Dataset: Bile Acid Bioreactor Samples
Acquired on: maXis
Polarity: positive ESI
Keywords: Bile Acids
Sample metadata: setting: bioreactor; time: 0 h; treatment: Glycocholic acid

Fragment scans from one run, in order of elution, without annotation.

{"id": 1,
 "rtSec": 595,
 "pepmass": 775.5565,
 "MZ": [775.5545, 195.0034, 441.2935, 371.2278],
 "int": [1.00, 0.07, 0.05, 0.04]}

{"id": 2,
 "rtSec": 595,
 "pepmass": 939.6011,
 "MZ": [939.5940],
 "int": [1.00]}

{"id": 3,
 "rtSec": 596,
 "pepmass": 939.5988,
 "MZ": [939.5966, 661.4282],
 "int": [1.00, 0.02]}

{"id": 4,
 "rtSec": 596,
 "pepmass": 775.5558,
 "MZ": [775.5530, 389.2550, 448.3224, 773.5162],
 "int": [1.00, 0.04, 0.04, 0.03]}

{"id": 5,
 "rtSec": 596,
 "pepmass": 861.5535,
 "MZ": [415.1757, 471.2386, 527.3004, 528.3031, 416.1794, 581.2359, 563.2355, 582.2527, 472.2407, 619.3162, 675.3502, 583.3710, 637.3165, 676.3527],
 "int": [1.00, 0.67, 0.39, 0.23, 0.23, 0.18, 0.17, 0.13, 0.12, 0.11, 0.09, 0.09, 0.08, 0.07]}

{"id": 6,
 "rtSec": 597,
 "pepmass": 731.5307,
 "MZ": [731.5272, 340.3190, 123.1153, 284.8158, 591.5401, 729.6050, 418.3072, 354.3130, 121.1066, 174.1517, 353.9057],
 "int": [1.00, 0.03, 0.02, 0.02, 0.02, 0.02, 0.02, 0.02, 0.02, 0.02, 0.02]}

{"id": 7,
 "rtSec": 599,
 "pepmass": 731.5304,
 "MZ": [731.5246, 591.5362, 340.2788, 592.5165],
 "int": [1.00, 0.06, 0.04, 0.04]}

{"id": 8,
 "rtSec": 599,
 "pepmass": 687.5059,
 "MZ": [687.5004, 297.2386, 178.0875, 518.3681, 277.0851, 624.4363],
 "int": [1.00, 0.03, 0.03, 0.03, 0.03, 0.03]}

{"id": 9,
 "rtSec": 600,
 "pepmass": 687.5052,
 "MZ": [687.5035, 91.0545, 575.3278, 359.0266, 353.2662, 214.0795, 220.1430, 359.1917, 269.1342],
 "int": [1.00, 0.02, 0.02, 0.02, 0.02, 0.02, 0.02, 0.02, 0.02]}

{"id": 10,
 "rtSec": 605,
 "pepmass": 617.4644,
 "MZ": [540.0034, 558.0059, 177.0884, 477.9889, 615.4751, 210.0454, 393.9745, 189.9727, 125.9938, 203.1240, 559.5210, 156.0032, 358.0122, 266.9408],
 "int": [1.00, 0.82, 0.54, 0.40, 0.26, 0.24, 0.24, 0.23, 0.23, 0.22, 0.21, 0.20, 0.20, 0.19]}

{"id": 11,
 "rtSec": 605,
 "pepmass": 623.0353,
 "MZ": [623.0329, 540.0062, 477.9887, 558.0170, 475.9966, 455.9881, 393.9715, 415.9715, 413.9785, 541.0093, 331.9550, 351.9627, 478.9890, 457.9858],
 "int": [1.00, 0.93, 0.38, 0.31, 0.20, 0.19, 0.16, 0.14, 0.14, 0.13, 0.10, 0.07, 0.06, 0.05]}

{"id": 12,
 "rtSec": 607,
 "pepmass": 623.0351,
 "MZ": [623.0306, 540.0049, 477.9897, 558.0176, 393.9693, 455.9886, 475.9921, 415.9723, 413.9766, 541.0078, 351.9584, 289.9421, 331.9568, 457.9840],
 "int": [1.00, 0.95, 0.34, 0.28, 0.20, 0.18, 0.18, 0.14, 0.11, 0.11, 0.06, 0.06, 0.06, 0.05]}

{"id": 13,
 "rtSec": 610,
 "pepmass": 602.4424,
 "MZ": [602.4399, 490.3168, 488.2998, 124.0861, 600.4333, 492.3093, 546.3879, 558.0134, 491.3144, 149.9290],
 "int": [1.00, 0.40, 0.18, 0.16, 0.15, 0.10, 0.10, 0.07, 0.06, 0.05]}

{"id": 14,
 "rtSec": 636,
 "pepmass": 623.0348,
 "MZ": [623.0313, 540.0071, 477.9883, 558.0157, 475.9928, 393.9713, 455.9879, 413.9786, 541.0076, 415.9730, 331.9542, 351.9594, 289.9436, 457.9826],
 "int": [1.00, 0.99, 0.37, 0.26, 0.19, 0.18, 0.17, 0.14, 0.13, 0.12, 0.11, 0.07, 0.06, 0.06]}

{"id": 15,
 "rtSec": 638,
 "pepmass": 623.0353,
 "MZ": [540.0055, 623.0322, 477.9897, 558.0164, 475.9939, 393.9709, 455.9879, 415.9713, 541.0080, 413.9785, 351.9602, 457.9813, 331.9540, 353.9568],
 "int": [1.00, 0.93, 0.37, 0.33, 0.22, 0.21, 0.20, 0.15, 0.12, 0.12, 0.08, 0.08, 0.07, 0.06]}

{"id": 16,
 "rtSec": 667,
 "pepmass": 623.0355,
 "MZ": [623.0336, 540.0065, 477.9885, 558.0173, 475.9955, 393.9714, 455.9890, 413.9760, 415.9756, 541.0089, 351.9621, 331.9525, 289.9402, 287.9496],
 "int": [1.00, 0.92, 0.43, 0.30, 0.18, 0.18, 0.17, 0.15, 0.15, 0.11, 0.09, 0.08, 0.06, 0.04]}

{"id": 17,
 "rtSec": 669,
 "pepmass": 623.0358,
 "MZ": [540.0073, 623.0316, 477.9902, 558.0181, 475.9941, 393.9710, 455.9876, 415.9736, 413.9781, 331.9521, 541.0129, 478.9902, 351.9621, 457.9828],
 "int": [1.00, 0.90, 0.36, 0.28, 0.19, 0.17, 0.16, 0.15, 0.11, 0.10, 0.10, 0.07, 0.06, 0.06]}

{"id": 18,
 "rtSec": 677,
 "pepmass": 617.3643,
 "MZ": [219.1737, 615.5797, 336.1225, 338.1230, 353.1252, 311.1261, 135.9707],
 "int": [1.00, 0.86, 0.41, 0.26, 0.18, 0.14, 0.14]}

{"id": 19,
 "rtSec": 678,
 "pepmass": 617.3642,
 "MZ": [219.1743, 336.1227, 351.1214, 338.1217, 220.1766, 353.1245, 354.1359, 615.5778, 355.1192, 339.1242, 352.1249, 356.1352, 221.1818, 335.1014],
 "int": [1.00, 0.33, 0.27, 0.23, 0.21, 0.15, 0.15, 0.14, 0.10, 0.10, 0.08, 0.08, 0.06, 0.06]}

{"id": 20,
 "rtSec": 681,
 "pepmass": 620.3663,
 "MZ": [540.0062, 477.9896, 558.0173, 475.9872, 455.9854, 393.9694, 219.1747, 541.0034, 351.9584, 415.9692, 413.9765, 331.9534, 333.9470, 289.9477],
 "int": [1.00, 0.44, 0.27, 0.20, 0.18, 0.18, 0.17, 0.15, 0.15, 0.14, 0.13, 0.12, 0.08, 0.07]}

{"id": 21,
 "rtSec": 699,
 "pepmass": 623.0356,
 "MZ": [623.0276, 540.0067, 558.0193, 477.9938, 331.9516, 455.9853, 476.0001, 540.9988, 351.9614, 289.9388, 395.9821, 393.9825, 415.9785, 125.9904],
 "int": [1.00, 0.77, 0.33, 0.32, 0.22, 0.19, 0.15, 0.15, 0.13, 0.13, 0.12, 0.12, 0.11, 0.10]}

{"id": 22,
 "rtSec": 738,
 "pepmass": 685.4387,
 "MZ": [685.4320, 233.0765, 176.0673, 410.9748],
 "int": [1.00, 0.02, 0.02, 0.02]}

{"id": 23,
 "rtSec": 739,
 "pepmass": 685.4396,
 "MZ": [685.4333, 439.9509, 413.0075, 300.9622, 647.6130],
 "int": [1.00, 0.02, 0.02, 0.02, 0.02]}

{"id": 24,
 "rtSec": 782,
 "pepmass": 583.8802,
 "MZ": [226.9545, 176.0643, 243.9432, 388.0800, 309.1562, 198.9929, 294.9364, 379.0097, 245.9986, 176.9753, 177.9950, 378.9665],
 "int": [1.00, 0.60, 0.32, 0.24, 0.20, 0.19, 0.18, 0.18, 0.16, 0.16, 0.16, 0.16]}

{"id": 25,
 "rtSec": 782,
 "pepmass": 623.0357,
 "MZ": [623.0328, 226.9516, 478.0030, 158.9641, 393.9738, 539.9862, 413.9818, 415.0146, 430.9252, 554.0286, 227.9338, 176.0606],
 "int": [1.00, 0.55, 0.42, 0.34, 0.33, 0.31, 0.26, 0.25, 0.25, 0.24, 0.23, 0.22]}

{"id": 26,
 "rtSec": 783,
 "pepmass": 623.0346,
 "MZ": [623.0322, 216.9219, 540.0031, 477.9847, 226.9487, 393.9692, 215.9667, 433.9878, 291.9250, 475.9999, 128.9508],
 "int": [1.00, 0.71, 0.71, 0.49, 0.30, 0.27, 0.25, 0.23, 0.22, 0.22, 0.19]}

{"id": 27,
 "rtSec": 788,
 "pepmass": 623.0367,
 "MZ": [623.0304, 540.0071, 477.9817, 558.0178, 541.0067, 393.9704, 476.0018, 216.9206, 455.9972, 226.9503, 290.9314, 331.9579, 158.9622, 413.9809],
 "int": [1.00, 0.83, 0.40, 0.27, 0.17, 0.17, 0.16, 0.13, 0.12, 0.12, 0.11, 0.10, 0.09, 0.09]}

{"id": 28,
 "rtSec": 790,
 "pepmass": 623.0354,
 "MZ": [540.0066, 623.0346, 477.9826, 393.9786, 413.9766, 475.9916, 558.0104, 541.0042, 478.9856, 455.9780, 352.9488, 125.9907, 415.9651, 495.9968],
 "int": [1.00, 0.74, 0.34, 0.32, 0.24, 0.23, 0.22, 0.20, 0.18, 0.18, 0.16, 0.16, 0.15, 0.13]}

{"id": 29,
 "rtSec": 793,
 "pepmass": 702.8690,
 "MZ": [226.9502, 294.9360, 158.9646, 362.9225, 430.9146, 90.9748, 336.9225, 195.0041, 227.9498, 216.9245, 563.5069, 139.0940, 566.8745, 200.9556],
 "int": [1.00, 0.15, 0.12, 0.12, 0.06, 0.03, 0.03, 0.03, 0.02, 0.02, 0.02, 0.02, 0.02, 0.01]}

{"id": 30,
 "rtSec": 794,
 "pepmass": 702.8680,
 "MZ": [226.9514, 158.9628, 362.9240, 294.9392, 430.9164, 90.9754, 227.9510, 228.9570, 629.8559, 158.9327, 363.9318, 431.9225, 258.2468, 279.2651],
 "int": [1.00, 0.18, 0.12, 0.07, 0.05, 0.05, 0.03, 0.02, 0.02, 0.01, 0.01, 0.01, 0.01, 0.01]}

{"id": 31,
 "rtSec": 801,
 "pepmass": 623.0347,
 "MZ": [623.0321, 540.0047, 477.9911, 558.0232, 475.9901, 393.9670, 413.9764, 455.9868, 331.9579, 541.0103, 291.9341, 415.9673, 351.9605, 477.0009],
 "int": [1.00, 0.85, 0.43, 0.29, 0.23, 0.17, 0.16, 0.16, 0.11, 0.10, 0.08, 0.08, 0.07, 0.06]}

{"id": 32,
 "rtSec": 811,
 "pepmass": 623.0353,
 "MZ": [623.0333, 540.0060, 477.9897, 558.0183, 393.9695, 475.9937, 455.9862, 415.9712, 413.9770, 541.0090, 331.9558, 351.9587, 457.9814, 289.9445],
 "int": [1.00, 0.88, 0.38, 0.26, 0.19, 0.18, 0.18, 0.15, 0.12, 0.11, 0.09, 0.09, 0.08, 0.06]}

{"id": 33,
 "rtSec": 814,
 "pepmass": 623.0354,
 "MZ": [540.0059, 623.0314, 477.9896, 558.0168, 455.9872, 475.9919, 393.9709, 415.9730, 541.0090, 413.9755, 331.9535, 457.9827, 351.9586, 289.9445],
 "int": [1.00, 1.00, 0.39, 0.30, 0.18, 0.17, 0.16, 0.12, 0.10, 0.10, 0.09, 0.06, 0.06, 0.05]}

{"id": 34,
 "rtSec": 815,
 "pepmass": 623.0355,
 "MZ": [623.0329, 540.0067, 477.9901, 558.0167, 475.9955, 455.9868, 393.9700, 415.9729, 413.9790, 331.9558, 541.0084, 351.9631, 457.9838, 559.0166],
 "int": [1.00, 0.95, 0.35, 0.27, 0.19, 0.18, 0.17, 0.14, 0.13, 0.12, 0.11, 0.08, 0.07, 0.06]}

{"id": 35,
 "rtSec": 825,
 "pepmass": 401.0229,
 "MZ": [133.9718, 115.9603, 247.9307, 151.9822, 149.9841, 311.9489, 393.9681, 118.9670, 254.9294, 355.9576, 287.9437, 229.9193, 373.9651, 116.9712],
 "int": [1.00, 1.00, 0.67, 0.36, 0.31, 0.29, 0.24, 0.21, 0.20, 0.18, 0.17, 0.16, 0.16, 0.16]}
